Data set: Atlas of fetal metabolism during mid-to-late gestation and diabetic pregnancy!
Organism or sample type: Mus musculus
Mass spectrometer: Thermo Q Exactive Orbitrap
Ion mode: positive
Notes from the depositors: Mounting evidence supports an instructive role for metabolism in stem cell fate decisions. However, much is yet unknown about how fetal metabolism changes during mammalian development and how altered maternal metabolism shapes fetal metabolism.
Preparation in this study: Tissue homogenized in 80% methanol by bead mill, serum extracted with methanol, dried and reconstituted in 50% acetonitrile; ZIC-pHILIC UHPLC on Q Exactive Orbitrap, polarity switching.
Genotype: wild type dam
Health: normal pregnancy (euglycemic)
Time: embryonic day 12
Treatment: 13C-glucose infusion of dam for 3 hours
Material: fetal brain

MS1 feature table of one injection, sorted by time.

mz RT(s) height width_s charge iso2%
196.0959 330 3.6e4 28 - -
155.0095 330 3.5e4 22 - -
218.1126 330 2.8e4 25 - -
304.1485 330 2.6e4 22 - -
191.1097 330 2.6e4 47 - -
212.0672 330 2.6e4 19 - -
196.0794 330 2.5e4 48 - -
164.0731 330 2.4e4 19 - -
206.1378 330 2.3e4 22 - -
177.0859 330 2.3e4 22 - -
186.0752 330 2.0e4 31 - -
457.1875 330 2.0e4 22 - -
422.1804 330 2.0e4 25 - -
172.0360 330 1.9e4 16 - -
104.0589 330 1.9e4 41 - -
187.0568 330 1.8e4 19 - -
122.0807 330 1.8e4 35 - -
277.0838 330 1.8e4 22 - -
430.2518 330 1.8e4 13 - -
416.0859 330 1.7e4 16 - -
589.2160 330 1.7e4 22 - -
107.0701 330 1.6e4 38 - -
336.1911 330 1.5e4 38 - -
152.0368 330 1.5e4 16 - -
194.1013 333 1.3e5 28 - -
212.1045 333 1.3e5 67 - -
118.0948 333 1.2e5 13 - -
400.1125 333 9.2e4 28 1 -
212.1153 333 7.7e4 16 - -
130.1012 333 4.5e4 16 - -
212.1074 333 4.1e4 73 - -
244.0779 333 4.1e4 42 - -
399.3554 333 3.4e4 13 - -
212.1391 333 2.7e4 22 - -
380.1890 333 2.6e4 73 - -
212.1195 333 2.5e4 31 - -
182.1014 333 2.4e4 25 - -
196.0626 333 2.0e4 22 - -
288.2013 333 1.9e4 35 - -
733.2495 333 1.9e4 19 - -
222.1074 333 1.9e4 16 - -
217.1535 333 1.6e4 38 - -
112.0755 333 1.4e4 16 - -
784.5781 333 1.4e4 19 - -
244.1100 333 1.3e4 16 - -
341.1720 336 2.4e5 22 1 -
267.0571 336 2.1e5 26 1 -
212.0620 336 1.3e5 32 - -
352.1692 336 7.0e4 19 - -
84.0810 336 6.1e4 25 - -
368.2157 336 4.1e4 16 - -
245.0754 336 3.8e4 22 - -
170.1165 336 3.4e4 25 - -
269.1339 336 3.2e4 13 - -
300.1899 336 3.2e4 16 - -
384.1770 336 2.8e4 22 - -
266.0732 336 2.5e4 25 - -
283.0309 336 2.4e4 13 - -
131.0827 336 1.9e4 13 - -
252.1175 336 1.7e4 13 - -
198.1114 336 1.6e4 35 - -
226.1061 336 1.5e4 35 - -
257.0727 340 1.1e5 26 - -
70.0652 340 1.1e5 10 - -
216.1218 340 6.2e4 32 - -
235.0911 340 6.0e4 19 - -
185.1639 340 5.8e4 35 - -
171.0888 340 4.1e4 22 - -
273.0466 340 4.1e4 29 - -
162.0493 340 3.4e4 25 - -
281.1340 340 3.0e4 13 - -
478.1437 340 2.9e4 35 - -
119.0923 340 2.5e4 25 - -
448.0829 340 2.3e4 41 - -
146.1168 340 1.8e4 19 - -
145.0964 340 1.8e4 25 - -
103.0502 340 1.6e4 19 - -
216.0652 340 1.5e4 19 - -
154.0491 340 1.4e4 16 - -
166.0714 343 8.8e4 29 - -
244.1275 343 6.3e4 29 - -
786.1590 343 5.3e4 26 1 -
174.0378 343 4.1e4 29 - -
167.0906 343 3.9e4 25 - -
192.1221 343 3.0e4 19 - -
130.0493 343 1.9e4 16 - -
180.1584 343 1.8e4 57 - -
95.0605 343 1.3e4 16 - -
267.1182 346 5.7e4 23 - -
245.1479 346 5.0e4 29 - -
316.1134 346 3.5e4 22 - -
81.0450 346 1.5e4 47 - -
381.1776 349 4.2e4 25 - -
350.1533 349 4.2e4 19 - -
337.1582 349 3.2e4 23 - -
155.0419 349 3.2e4 26 - -
115.0500 353 2.1e5 29 - -
248.1226 353 1.7e5 26 - -
354.2001 353 1.4e5 38 1 -
445.1621 353 7.7e4 41 - -
212.1757 353 5.7e4 19 - -
203.1015 353 4.6e4 54 - -
211.1040 353 4.6e4 23 - -
731.2345 353 3.1e4 16 - -
371.1201 353 2.8e4 20 - -
360.1202 353 2.8e4 32 - -
171.0985 353 2.7e4 29 - -
256.0469 353 2.6e4 20 - -
240.1076 353 2.0e4 22 - -
70.0634 353 2.0e4 16 - -
253.1144 356 9.8e4 23 - -
226.0438 356 8.3e4 26 - -
387.1407 356 8.3e4 16 - -
245.1229 356 5.7e4 26 - -
147.0432 356 5.6e4 23 - -
212.0115 356 5.5e4 29 - -
217.1170 356 4.4e4 23 - -
330.1669 356 4.2e4 29 - -
237.1949 356 3.8e4 270 - -
434.3314 356 2.8e4 13 - -
231.1701 356 2.4e4 13 - -
203.1825 356 2.3e4 23 - -
272.0782 359 1.5e5 23 - -
160.0336 359 1.2e5 29 - -
154.0257 359 9.1e4 26 - -
254.1220 359 8.7e4 26 - -
279.0992 359 7.9e4 26 - -
157.0964 359 7.8e4 41 - -
498.2771 359 6.2e4 29 - -
119.0486 359 5.9e4 16 - -
111.0551 359 5.8e4 257 - -
236.0711 359 5.1e4 19 - -
225.0857 359 4.9e4 35 - -
123.0438 359 4.2e4 16 - -
343.2318 359 4.1e4 23 - -
152.0698 359 3.8e4 26 - -
297.1426 359 3.5e4 19 - -
134.0636 359 3.3e4 23 - -
190.0489 359 3.2e4 73 - -
212.0722 359 3.0e4 13 - -
182.1070 359 2.9e4 13 - -
227.1375 359 2.6e4 20 - -
428.2034 359 2.5e4 13 - -
124.0865 362 1.3e5 108 - -
350.0994 362 1.3e5 23 - -
286.1741 362 1.3e5 32 - -
309.1457 362 1.1e5 32 - -
368.1642 362 6.0e4 16 - -
219.1326 362 5.8e4 44 - -
229.1534 362 4.9e4 26 - -
158.0918 362 4.9e4 28 - -
121.0871 362 3.3e4 29 - -
306.0788 362 2.8e4 16 - -
188.0341 366 1.6e5 22 - -
116.0504 366 1.5e5 26 - -
116.0905 366 8.8e4 23 - -
371.1104 366 4.8e4 23 - -
154.0436 366 4.5e4 57 - -
549.2179 366 3.5e4 29 - -
440.2025 366 3.0e4 16 - -
160.1482 369 1.1e5 28 - -
162.0744 369 4.9e4 32 - -
204.0081 369 3.9e4 13 - -
207.1230 369 3.4e4 64 - -
100.1120 369 2.5e4 70 - -
160.1384 372 2.2e5 25 - -
161.9459 372 1.5e5 22 - -
117.0769 372 1.2e5 25 - -
386.0966 372 9.7e4 19 - -
160.1204 372 9.6e4 25 - -
393.1664 372 3.2e4 35 - -
162.1655 375 2.2e5 28 - -
203.1381 375 1.5e5 22 - -
160.1416 375 1.4e5 22 - -
213.0624 375 1.4e5 19 - -
407.1083 375 1.2e5 22 - -
160.1869 375 1.1e5 16 - -
160.1449 375 1.0e5 22 - -
247.1275 375 9.3e4 32 - -
167.1533 375 8.3e4 32 - -
390.1430 375 7.6e4 25 - -
161.1296 378 1.7e5 25 - -
388.1365 378 9.0e4 25 - -
123.0399 378 7.3e4 152 - -
175.0814 378 4.7e4 19 - -
230.1121 378 4.3e4 16 - -
353.1533 378 4.0e4 19 - -
134.0254 378 2.9e4 19 - -
161.9482 381 9.8e4 22 - -
230.0413 381 7.2e4 22 - -
102.0912 381 6.5e4 32 - -
160.1159 381 6.2e4 28 - -
386.1933 381 5.6e4 16 - -
162.1485 381 5.4e4 28 - -
160.2942 381 5.0e4 22 - -
299.3038 381 4.9e4 47 - -
112.0754 381 4.1e4 28 - -
103.0389 381 3.8e4 22 - -
408.1414 381 3.6e4 19 - -
480.1253 381 3.2e4 16 - -
150.1115 381 2.7e4 19 - -
139.0496 381 2.3e4 41 - -
162.0819 384 2.2e5 22 - -
162.0936 384 1.8e5 25 - -
160.1071 384 1.8e5 19 - -
160.0788 384 1.5e5 19 - -
269.0381 384 1.0e5 22 - -
160.1034 384 7.4e4 22 - -
181.0071 384 6.8e4 16 - -
213.0148 384 5.9e4 25 - -
291.0199 384 3.0e4 13 - -
212.0819 387 1.2e5 60 - -
144.1011 387 9.1e4 25 - -
199.0357 387 7.6e4 22 - -
183.0424 387 7.4e4 22 - -
217.1059 387 5.7e4 292 - -
471.1591 387 4.2e4 19 - -
330.1680 387 3.8e4 41 - -
276.1540 387 2.9e4 22 - -
80.9480 387 2.0e4 16 - -
260.0726 390 2.2e5 31 - -
238.0908 390 1.3e5 25 - -
204.0768 390 1.3e5 16 - -
180.0858 390 1.2e5 22 - -
152.0466 390 1.1e5 1057 - -
168.0757 390 9.1e4 22 - -
262.1273 390 7.2e4 19 - -
342.2003 390 6.4e4 22 - -
228.0523 390 4.8e4 13 - -
341.1534 390 4.4e4 19 - -
307.0575 390 4.1e4 25 - -
276.0465 390 3.9e4 25 - -
334.1379 390 3.7e4 25 - -
189.1124 390 3.0e4 13 - -
170.1166 390 3.0e4 32 - -
380.1891 390 3.0e4 45 - -
118.0719 390 1.6e4 35 - -
344.0868 394 2.2e5 22 1 -
713.0628 394 2.1e5 13 - -
715.0600 394 2.0e5 13 - -
711.0659 394 1.9e5 13 - -
203.0733 394 1.6e5 22 - -
203.0516 394 1.3e5 32 - -
717.0570 394 1.2e5 10 - -
256.1641 394 1.2e5 51 - -
289.0472 394 1.1e5 19 - -
259.0911 394 8.2e4 22 - -
192.0493 394 6.9e4 38 - -
252.1427 394 5.8e4 139 - -
236.1488 394 5.1e4 16 - -
198.0962 394 5.0e4 29 - -
330.1277 394 4.5e4 16 - -
533.1917 394 4.5e4 19 - -
292.0338 394 4.3e4 13 - -
225.0704 394 3.9e4 22 - -
228.1065 394 3.7e4 31 - -
228.1220 394 3.7e4 45 - -
158.0806 394 3.5e4 38 - -
244.1166 394 3.3e4 35 - -
235.1163 394 3.1e4 32 - -
188.1274 394 3.1e4 38 - -
212.1775 394 3.0e4 29 - -
329.0031 394 2.9e4 29 - -
360.0605 394 2.8e4 16 - -
366.0683 394 2.7e4 13 - -
401.2454 394 2.3e4 38 - -
272.1325 394 2.1e4 13 - -
150.0754 394 1.7e4 16 - -
709.0687 397 9.4e4 13 - -
212.0738 397 8.8e4 23 - -
332.0731 397 5.0e4 29 - -
212.0522 397 4.8e4 41 - -
100.0756 397 4.5e4 26 - -
212.0115 397 4.4e4 32 - -
248.1113 397 3.6e4 19 - -
277.0877 397 3.5e4 26 - -
172.0957 397 3.1e4 35 - -
360.1378 397 3.1e4 23 - -
286.1128 397 2.5e4 22 - -
487.2104 397 2.2e4 16 - -
243.1359 397 2.0e4 19 - -
118.1001 397 1.9e4 32 - -
180.1584 397 1.8e4 26 - -
245.1482 397 1.4e4 26 - -
204.0969 400 2.1e5 26 1 -
252.1063 400 1.3e5 26 - -
282.1167 400 9.1e4 23 1 -
244.0472 400 8.9e4 19 - -
255.1164 400 5.4e4 19 - -
200.1121 400 3.3e4 22 - -
350.0995 400 3.2e4 19 - -
440.2032 400 3.0e4 29 - -
142.0856 400 2.7e4 32 - -
401.1743 400 2.3e4 22 - -
189.1056 400 2.2e4 22 - -
274.1746 400 2.1e4 29 - -
244.1892 400 1.5e4 22 - -
238.1786 400 1.4e4 19 - -
100.1121 400 1.3e4 26 - -
212.1284 403 1.8e5 35 1 10
384.1477 403 9.3e4 29 - -
219.0964 403 9.0e4 29 - -
212.0571 403 8.9e4 29 - -
574.0916 403 7.4e4 23 - -
274.0888 403 6.9e4 19 - -
120.0494 403 6.9e4 16 - -
253.1099 403 5.7e4 19 - -
266.0289 403 4.8e4 16 - -
423.1805 403 4.3e4 35 - -
212.1138 403 3.7e4 19 - -
254.1132 403 3.4e4 22 - -
292.1012 403 3.4e4 16 - -
207.1070 403 3.3e4 22 - -
304.0984 403 3.3e4 16 - -
275.0915 403 2.8e4 13 - -
345.1669 403 2.4e4 13 - -
277.0985 403 2.1e4 13 - -
280.1083 403 2.1e4 13 - -
416.1534 403 2.0e4 13 - -
191.1096 403 2.0e4 32 - -
251.0530 403 2.0e4 19 - -
221.1031 403 1.8e4 16 - -
359.1822 403 1.8e4 16 - -
372.0813 403 1.7e4 12 - -
120.0803 406 2.0e5 13 - -
212.0836 406 1.7e5 42 - -
212.0857 406 1.7e5 26 - -
164.0286 406 1.6e5 16 - -
193.0939 406 1.5e5 26 - -
120.0301 406 1.4e5 16 - -
211.0874 406 9.9e4 22 - -
176.1272 406 8.2e4 26 - -
120.0572 406 8.1e4 16 - -
205.1173 406 7.6e4 22 - -
212.1175 406 7.1e4 19 - -
120.0745 406 7.1e4 13 - -
209.0678 406 6.8e4 26 - -
310.1112 406 5.8e4 19 - -
236.0718 406 5.6e4 26 - -
212.1106 406 5.5e4 32 - -
120.0992 406 4.7e4 16 - -
314.0829 406 4.2e4 16 - -
120.0724 406 4.2e4 13 - -
422.1036 406 3.9e4 22 - -
155.0419 406 3.5e4 16 - -
178.0703 406 3.4e4 22 - -
216.0854 406 3.2e4 22 - -
220.0999 406 3.1e4 26 - -
221.0412 406 3.1e4 16 - -
429.1565 406 2.6e4 13 - -
232.0415 406 2.5e4 35 - -
305.0680 406 2.4e4 13 - -
288.1367 406 2.4e4 16 - -
213.0835 406 2.3e4 13 - -
208.0773 406 2.2e4 16 - -
187.1067 406 2.2e4 23 - -
346.1225 406 2.0e4 13 - -
617.2158 406 1.9e4 16 - -
288.0106 406 1.8e4 13 - -
198.1114 406 1.8e4 23 - -
211.8475 406 1.7e4 22 - -
246.1799 406 1.7e4 13 - -
290.1694 406 1.6e4 13 - -
219.0463 410 1.8e5 16 - -
312.1147 410 1.4e5 16 - -
358.1952 410 1.3e5 19 - -
176.0908 410 1.2e5 22 - -
121.0623 410 8.3e4 22 - -
198.0421 410 7.1e4 16 - -
233.0619 410 6.5e4 38 - -
503.2057 410 5.1e4 16 - -
260.1703 410 4.9e4 22 - -
195.0869 410 4.1e4 45 - -
194.0650 410 4.1e4 22 - -
174.0754 410 4.0e4 16 - -
382.1983 410 3.9e4 29 - -
216.0469 410 3.7e4 13 - -
230.1203 410 3.5e4 32 - -
186.1227 410 3.1e4 38 - -
84.0446 410 2.9e4 16 - -
234.0959 410 2.7e4 26 - -
487.2772 410 2.6e4 13 - -
252.0470 410 2.6e4 13 - -
135.0661 410 2.5e4 35 - -
193.1326 410 2.3e4 26 - -
411.1588 410 2.3e4 13 - -
441.1522 410 2.1e4 16 - -
317.1523 410 2.1e4 29 - -
502.2727 410 1.9e4 16 - -
439.2079 410 1.8e4 23 - -
120.0788 413 1.8e5 22 - -
212.1249 413 1.5e5 16 - -
266.1216 413 9.0e4 16 - -
120.1010 413 7.0e4 13 - -
279.0460 413 7.0e4 13 - -
146.1646 413 6.7e4 57 - -
231.0962 413 6.6e4 32 - -
148.0597 413 5.1e4 32 - -
212.1370 413 4.0e4 42 - -
245.1119 413 3.7e4 35 - -
